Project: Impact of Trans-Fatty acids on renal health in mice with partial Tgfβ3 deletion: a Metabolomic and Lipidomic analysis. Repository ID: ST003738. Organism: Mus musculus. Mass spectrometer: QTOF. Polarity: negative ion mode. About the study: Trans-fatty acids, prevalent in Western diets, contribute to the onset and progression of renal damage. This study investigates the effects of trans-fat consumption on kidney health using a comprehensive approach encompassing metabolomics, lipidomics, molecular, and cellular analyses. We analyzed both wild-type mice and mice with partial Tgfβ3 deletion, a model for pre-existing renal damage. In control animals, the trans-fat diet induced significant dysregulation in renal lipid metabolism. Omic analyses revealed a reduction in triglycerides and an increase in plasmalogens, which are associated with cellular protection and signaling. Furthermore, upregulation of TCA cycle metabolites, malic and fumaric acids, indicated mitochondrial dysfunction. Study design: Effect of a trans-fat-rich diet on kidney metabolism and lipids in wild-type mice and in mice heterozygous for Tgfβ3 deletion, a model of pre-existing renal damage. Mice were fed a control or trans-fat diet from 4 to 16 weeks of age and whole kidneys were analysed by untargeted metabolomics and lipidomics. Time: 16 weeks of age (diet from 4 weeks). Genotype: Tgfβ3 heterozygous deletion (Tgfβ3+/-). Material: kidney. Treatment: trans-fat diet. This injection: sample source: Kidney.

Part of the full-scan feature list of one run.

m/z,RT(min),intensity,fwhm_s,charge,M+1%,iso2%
144.943,33.79,1.3e3,48,-,-,-
239.018,33.79,1.3e3,49,-,-,-
195.026,33.79,1.1e3,58,-,-,-
291.884,33.81,1.0e3,17,-,-,-
191.931,33.81,9.9e2,7,-,-,-
74.954,33.81,8.6e2,7,-,-,-
221.025,33.82,2.0e3,42,-,-,-
297.903,33.82,1.5e3,49,-,-,-
283.009,33.82,1.4e3,163,-,-,-
336.870,33.82,1.2e3,10,-,-,-
132.941,33.82,1.0e3,57,-,-,-
126.979,33.82,8.8e2,40,-,-,-
200.998,33.84,2.6e3,186,-,-,-
163.986,33.84,8.8e2,50,-,-,-
283.922,33.84,8.4e2,55,-,-,-
262.859,33.86,3.0e3,73,-,-,-
225.001,33.86,1.9e3,78,-,-,-
118.942,33.86,1.6e3,45,-,-,-
366.907,33.86,1.3e3,40,-,-,-
174.878,33.87,2.9e3,61,-,-,-
117.934,33.87,1.1e3,94,-,-,-
178.957,33.87,1.0e3,62,-,-,-
291.887,33.87,1.0e3,8,-,-,-
208.915,33.87,1.0e3,47,-,-,-
130.889,33.89,2.2e3,53,-,-,-
789.946,33.89,1.5e3,31,-,-,-
204.958,33.89,8.3e2,18,-,-,-
336.877,33.91,1.4e3,18,-,-,-
207.976,33.91,1.4e3,29,-,-,-
207.990,33.91,1.1e3,29,-,-,-
350.861,33.91,1.1e3,43,-,-,-
292.891,33.91,9.5e2,21,-,-,-
134.914,33.91,9.0e2,14,-,-,-
150.981,33.92,1.3e3,99,-,-,-
209.005,33.92,1.3e3,25,-,-,-
455.801,33.92,1.0e3,30,-,-,-
192.956,33.92,9.3e2,17,-,-,-
258.935,33.94,1.4e3,32,-,-,-
196.970,33.94,1.1e3,65,-,-,-
177.975,33.94,9.3e2,37,-,-,-
323.904,33.94,8.7e2,14,-,-,-
137.987,33.96,1.1e3,31,-,-,-
224.908,33.96,9.0e2,53,-,-,-
268.948,33.96,8.8e2,24,-,-,-
310.965,33.97,2.4e3,128,-,-,-
310.985,33.97,1.3e3,20,-,-,-
426.892,33.99,1.5e3,70,-,-,-
152.994,34.01,1.9e3,23,-,-,-
132.990,34.01,9.7e2,61,-,-,-
151.891,34.02,1.7e3,31,-,-,-
238.979,34.02,9.3e2,50,-,-,-
353.855,34.02,8.6e2,8,-,-,-
64.999,34.02,8.6e2,18,-,-,-
288.909,34.04,8.4e2,68,-,-,-
281.969,34.06,2.7e3,174,1,29,-
332.175,34.07,1.2e3,28,-,-,-
106.992,34.07,8.5e2,138,-,-,-
311.963,34.09,1.5e3,119,-,-,-
179.910,34.09,1.1e3,57,-,-,-
307.969,34.09,9.7e2,55,-,-,-
237.977,34.12,1.3e3,79,-,-,-
266.968,34.12,9.3e2,40,-,-,-
336.872,34.14,8.3e2,6,-,-,-
219.968,34.19,2.7e3,165,-,-,-
209.004,34.19,1.1e3,8,-,-,-
227.999,34.21,1.5e3,81,-,-,-
264.902,34.22,9.1e2,10,-,-,-
278.854,34.26,8.7e2,83,-,-,-
221.968,34.27,1.7e3,14,-,-,-
176.950,34.31,1.4e3,86,-,-,-
291.882,34.31,9.8e2,37,-,-,-
209.006,34.32,1.1e3,34,-,-,-
150.914,34.36,9.7e2,51,-,-,-
327.970,34.37,1.3e3,86,-,-,-
371.004,34.37,9.1e2,159,-,-,-
340.985,34.39,1.7e3,107,-,-,-
66.995,34.39,1.1e3,69,-,-,-
337.206,34.41,1.0e3,41,-,-,-
395.984,34.44,8.4e2,55,-,-,-
218.885,34.46,1.6e3,126,-,-,-
248.582,34.46,1.4e3,44,-,-,-
371.950,34.46,9.9e2,16,-,-,-
137.899,34.46,8.9e2,22,-,-,-
151.890,34.47,1.5e3,147,-,-,-
391.902,34.47,8.8e2,145,-,-,-
208.916,34.51,8.3e2,28,-,-,-
241.071,34.52,1.4e3,42,-,-,-
181.977,34.52,1.2e3,109,-,-,-
126.980,34.52,8.4e2,94,-,-,-
184.003,34.54,1.9e3,28,-,-,-
350.858,34.54,9.1e2,5,-,-,-
146.954,34.56,2.9e3,6,-,-,-
433.969,34.57,9.0e2,46,-,-,-
221.968,34.59,1.7e3,43,-,-,-
100.953,34.59,1.3e3,95,-,-,-
386.984,34.61,1.4e3,156,-,-,-
311.039,34.61,1.1e3,123,-,-,-
220.938,34.62,9.3e2,47,-,-,-
289.907,34.66,8.4e2,39,-,-,-
233.949,34.67,9.7e2,62,-,-,-
